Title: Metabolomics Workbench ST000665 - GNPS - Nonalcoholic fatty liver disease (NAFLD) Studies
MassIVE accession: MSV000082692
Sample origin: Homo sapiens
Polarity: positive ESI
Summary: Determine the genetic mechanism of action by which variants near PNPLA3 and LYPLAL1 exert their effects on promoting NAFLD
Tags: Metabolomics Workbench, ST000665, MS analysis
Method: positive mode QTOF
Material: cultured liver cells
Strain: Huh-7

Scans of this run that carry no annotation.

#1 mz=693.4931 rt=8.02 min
m/z, relative abundance
295.196, 13
321.211, 58
339.220, 7
377.238, 12
576.581, 7
633.475, 100

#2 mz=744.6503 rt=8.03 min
m/z, relative abundance
100.113, 30
184.074, 6
339.291, 3
345.212, 3
603.535, 49
684.505, 5
744.647, 100

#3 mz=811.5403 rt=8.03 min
m/z, relative abundance
184.073, 66
185.079, 5
217.018, 51
262.253, 7
263.255, 5
264.268, 5
613.610, 8
617.511, 100
628.532, 7
628.599, 16
631.622, 30
649.641, 4
752.527, 14
752.588, 39
793.676, 73
811.538, 32

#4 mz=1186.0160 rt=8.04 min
m/z, relative abundance
565.568, 28
591.497, 33
617.512, 100
1186.024, 44

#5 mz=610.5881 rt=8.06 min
m/z, relative abundance
270.241, 5
311.258, 42
313.274, 14
337.276, 7
339.288, 67
341.309, 5
565.552, 5
575.500, 100
592.592, 4
593.493, 4
593.602, 6
610.590, 6

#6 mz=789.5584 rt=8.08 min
m/z, relative abundance
184.074, 100
185.076, 7
195.037, 27

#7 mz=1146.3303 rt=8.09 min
m/z, relative abundance
221.085, 1
266.999, 1
281.053, 4
295.102, 1
297.083, 1
341.019, 4
355.070, 14
369.115, 1
371.102, 13
415.039, 1
429.090, 12
445.121, 10
503.105, 4
519.141, 3
577.124, 1
651.136, 1
835.118, 1
835.162, 1
835.661, 2
866.638, 1
873.202, 1
1095.256, 1
1111.255, 2
1111.286, 7
1111.325, 3
1142.653, 1
1146.327, 100

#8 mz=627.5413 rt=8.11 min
m/z, relative abundance
327.291, 34
328.294, 37
339.291, 31
340.294, 36
592.539, 100
610.548, 8

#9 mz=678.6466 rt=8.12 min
m/z, relative abundance
59.063, 14
197.080, 4
286.258, 2
304.276, 2
326.282, 5
328.297, 3
339.292, 18
340.295, 23
341.296, 16
377.304, 10
378.311, 19
379.307, 11
393.329, 4
579.583, 3
580.542, 3
602.591, 3
643.517, 2
643.557, 28
660.619, 5
661.519, 4
661.568, 43
678.650, 100

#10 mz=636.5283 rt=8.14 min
m/z, relative abundance
205.192, 5
239.237, 6
245.224, 4
263.256, 5
265.255, 8
271.244, 11
282.276, 8
289.252, 15
307.229, 4
313.274, 100
313.301, 7
335.269, 6
337.276, 25
339.289, 68
341.299, 16
363.289, 24
517.454, 5
537.537, 16
601.522, 95
618.622, 19
619.529, 22

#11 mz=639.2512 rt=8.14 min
m/z, relative abundance
265.253, 5
313.275, 6
339.289, 97
340.293, 78
603.534, 32
604.536, 100
622.548, 15

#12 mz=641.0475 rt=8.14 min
m/z, relative abundance
339.290, 29
340.294, 56
341.297, 42
342.301, 4
604.542, 4
605.542, 100
606.545, 18
623.553, 8

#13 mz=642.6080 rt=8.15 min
m/z, relative abundance
339.289, 6
340.293, 20
341.296, 37
342.298, 34
343.301, 12
605.541, 11
606.544, 5
607.547, 100
625.557, 10

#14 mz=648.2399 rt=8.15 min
m/z, relative abundance
262.253, 38
263.256, 35
264.262, 10
280.264, 5
281.268, 6
611.598, 7
612.601, 10
628.603, 5
629.606, 59
630.612, 100

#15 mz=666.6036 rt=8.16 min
m/z, relative abundance
339.291, 11
340.293, 17
341.297, 11
365.306, 6
366.311, 17
367.312, 12
631.559, 60
648.628, 3
649.565, 12
666.601, 100

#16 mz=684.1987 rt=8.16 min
m/z, relative abundance
147.064, 1
207.033, 3
221.084, 5
267.001, 2
281.054, 4
295.100, 1
324.992, 1
341.020, 19
355.069, 13
359.029, 3
400.988, 3
429.090, 28
445.126, 1
489.059, 2
684.202, 100

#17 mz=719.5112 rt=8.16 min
m/z, relative abundance
184.074, 1
262.252, 3
321.211, 28
339.221, 4
347.226, 2
377.234, 4
578.510, 2
584.574, 1
602.591, 15
604.535, 2
620.594, 3
659.490, 34
719.521, 100

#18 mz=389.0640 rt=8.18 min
m/z, relative abundance
116.969, 30
134.978, 5
195.037, 100
371.056, 19
389.066, 6

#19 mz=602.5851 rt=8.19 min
m/z, relative abundance
262.254, 37
280.264, 5
300.265, 4
313.275, 10
314.277, 18
315.282, 12
327.290, 8
328.293, 16
329.294, 12
567.527, 87
584.572, 6
585.530, 4
602.584, 100

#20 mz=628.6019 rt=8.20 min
m/z, relative abundance
262.254, 25
280.264, 4
327.291, 15
328.294, 27
329.297, 18
339.291, 12
340.294, 26
341.297, 18
593.541, 100
610.592, 5
611.549, 9
628.595, 77

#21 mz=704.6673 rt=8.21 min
m/z, relative abundance
59.062, 15
111.094, 1
184.072, 8
185.073, 1
195.035, 1
563.494, 1
628.604, 6
631.529, 2
646.614, 3
687.594, 1
702.416, 2
704.665, 100

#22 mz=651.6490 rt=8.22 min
m/z, relative abundance
59.063, 25
191.177, 2
257.227, 2
258.232, 2
271.241, 1
272.246, 1
275.237, 4
276.242, 3
289.253, 2
290.256, 2
309.328, 2
310.312, 4
327.289, 14
327.337, 2
328.294, 13
341.305, 23
342.309, 26
349.273, 4
350.278, 5
363.288, 2
364.295, 3
593.599, 12
616.536, 24
634.548, 11
649.559, 1
651.649, 100

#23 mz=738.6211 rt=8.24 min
m/z, relative abundance
118.095, 1
144.099, 1
149.134, 1
161.137, 1
195.039, 1
339.296, 2
369.371, 2
381.304, 3
385.277, 2
391.328, 4
393.340, 6
418.430, 2
421.329, 5
421.346, 3
439.339, 13
451.331, 2
465.359, 12
467.361, 2
521.451, 3
544.543, 19
549.492, 3
577.523, 12
594.609, 1
595.609, 2
597.484, 1
597.505, 2
603.529, 11
603.551, 7
623.506, 1
656.537, 4
656.592, 2
703.577, 7
721.577, 5
721.593, 1
721.609, 2
738.619, 100

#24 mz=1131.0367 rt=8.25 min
m/z, relative abundance
313.277, 7
327.291, 9
419.353, 29
475.416, 75
531.480, 11
537.537, 10
538.542, 10
548.509, 100
565.522, 57
583.524, 4
593.594, 16
594.602, 17
600.559, 43
1131.028, 24

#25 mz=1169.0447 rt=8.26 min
m/z, relative abundance
339.290, 29
341.304, 5
419.354, 11
475.414, 28
531.474, 5
548.504, 41
603.535, 57
621.544, 9
638.572, 100
1169.043, 15

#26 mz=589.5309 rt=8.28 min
m/z, relative abundance
59.063, 42
298.351, 2
550.628, 15
589.528, 100

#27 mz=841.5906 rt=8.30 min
m/z, relative abundance
116.968, 5
184.074, 16
195.037, 100

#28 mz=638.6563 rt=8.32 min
m/z, relative abundance
310.311, 6
313.274, 8
337.274, 8
339.290, 87
341.306, 22
593.598, 26
603.535, 100
621.545, 8

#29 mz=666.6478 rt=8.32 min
m/z, relative abundance
313.274, 8
314.277, 12
315.281, 6
339.289, 12
340.293, 20
341.299, 18
342.309, 11
343.312, 6
364.294, 8
365.300, 11
366.310, 12
367.306, 11
392.325, 7
393.329, 7
395.317, 8
631.558, 100
648.626, 12
649.568, 35

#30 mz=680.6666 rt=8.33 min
m/z, relative abundance
309.328, 13
310.311, 20
327.339, 14
495.270, 6
551.331, 7
593.598, 100
607.394, 8
617.608, 5
663.455, 30
680.664, 38

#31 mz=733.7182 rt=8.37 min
m/z, relative abundance
59.063, 10
184.073, 49
185.075, 7
250.252, 7
262.253, 16
598.595, 9
616.603, 100
634.616, 31
673.507, 8
733.716, 18

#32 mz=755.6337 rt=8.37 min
m/z, relative abundance
295.193, 7
323.228, 9
341.238, 4
550.490, 5
572.473, 6
614.522, 5
635.494, 38
670.547, 17
695.514, 100
696.499, 9
755.623, 95

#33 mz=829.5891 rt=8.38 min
m/z, relative abundance
116.967, 7
184.073, 69
185.076, 4
195.036, 100
196.040, 5
237.083, 5
688.626, 6
811.682, 8

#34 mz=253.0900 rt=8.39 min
m/z, relative abundance
59.063, 46
116.968, 75
134.978, 7
195.037, 100
253.092, 10

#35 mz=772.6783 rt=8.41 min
m/z, relative abundance
83.087, 2
100.112, 22
184.073, 12
341.302, 1
373.242, 2
374.238, 1
630.554, 2
631.566, 15
712.485, 1
712.527, 4
770.184, 1
772.682, 100

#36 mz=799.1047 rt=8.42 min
m/z, relative abundance
184.074, 4
217.018, 56
411.047, 100
587.065, 4
605.076, 31
799.107, 19

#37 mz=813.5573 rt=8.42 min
m/z, relative abundance
184.073, 31
217.018, 12
264.268, 17
265.272, 10
615.627, 12
619.528, 14
632.631, 8
633.638, 44
651.648, 5
795.690, 100
813.547, 7

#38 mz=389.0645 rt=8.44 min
m/z, relative abundance
116.968, 31
134.979, 5
195.036, 100
371.056, 19
389.065, 6

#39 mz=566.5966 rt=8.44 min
m/z, relative abundance
59.062, 36
116.970, 8
117.972, 6
195.035, 32
196.038, 23
197.043, 7
281.297, 26
282.281, 100
283.281, 81
299.305, 25
300.309, 22
309.329, 30
310.312, 60
310.328, 36
311.314, 93
327.338, 33
328.341, 32
371.047, 15
372.057, 45
372.418, 12
508.542, 84
548.553, 24
548.587, 4
549.529, 8
564.735, 4

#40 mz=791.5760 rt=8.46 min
m/z, relative abundance
116.968, 6
184.074, 9
195.036, 100
791.568, 19
